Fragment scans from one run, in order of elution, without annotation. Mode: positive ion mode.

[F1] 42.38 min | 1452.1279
dominant: 718.611; 734.589
minor: 692.531; 732.610; 748.619; 760.631; 917.716; 1393.181
trace: 706.600; 774.656; 901.664; 943.735

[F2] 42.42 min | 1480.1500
dominant: 718.592; 719.618; 720.693; 761.571
major: 734.639; 745.682; 760.550; 762.672
minor: 733.751; 735.681; 736.599; 744.637; 746.687; 774.694; 775.717; 776.750; 943.869; 944.749; 1421.135
trace: 748.703; 749.664; 945.789

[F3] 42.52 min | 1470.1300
dominant: 734.616; 735.620; 736.605
minor: 748.631; 749.646; 750.625; 918.683; 1411.126
trace: 919.725

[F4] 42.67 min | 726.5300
dominant: 364.272; 365.271
major: 362.287; 366.262; 708.581
minor: 361.284; 363.292

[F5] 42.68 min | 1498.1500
dominant: 184.073
minor: 185.077; 186.077

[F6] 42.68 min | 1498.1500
dominant: 735.625; 736.628; 737.635; 761.648; 762.661; 763.638
minor: 734.610; 738.642; 749.644; 750.668; 751.646; 760.626; 764.635; 775.670; 776.647; 777.654; 778.692; 919.806; 946.756; 1439.229
trace: 920.875; 945.730

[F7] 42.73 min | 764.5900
dominant: 184.008
major: 185.001; 186.027
minor: 187.023
trace: 705.502

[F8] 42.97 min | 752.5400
dominant: 391.255; 392.269
major: 362.242; 364.243; 365.247; 366.235; 390.257; 611.563; 734.568
minor: 361.226; 363.262; 387.294; 388.278; 389.300

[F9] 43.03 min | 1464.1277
dominant: 704.630; 760.637
minor: 718.619; 730.644; 734.623; 761.583; 774.682; 887.733; 943.738; 944.780; 1405.155
trace: 703.737; 886.754

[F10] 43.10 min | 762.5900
dominant: 184.027
major: 185.011
minor: 186.051

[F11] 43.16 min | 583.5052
dominant: 279.220
major: 565.511
minor: 201.137; 203.189; 269.189; 277.270; 285.237; 425.428; 491.487; 509.461; 527.365; 547.588
trace: 149.129; 187.154; 219.143; 261.194; 267.240; 271.168; 287.188; 305.227

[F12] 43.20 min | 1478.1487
dominant: 718.583; 760.605
minor: 692.580; 732.623; 734.589; 744.617; 761.594; 774.686; 786.613; 943.679; 1419.121
trace: 717.584

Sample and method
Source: Homo sapiens
Instrument: LTQ Orbitrap Velos
Preparation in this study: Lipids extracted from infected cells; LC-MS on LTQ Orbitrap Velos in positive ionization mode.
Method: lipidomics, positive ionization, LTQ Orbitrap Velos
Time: 60 h post-infection
Treatment: icSARS-CoV infection
Strain: 2B4
Dose: MOI 5
Material: cells
Data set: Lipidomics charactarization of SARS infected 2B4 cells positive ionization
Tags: proteomics
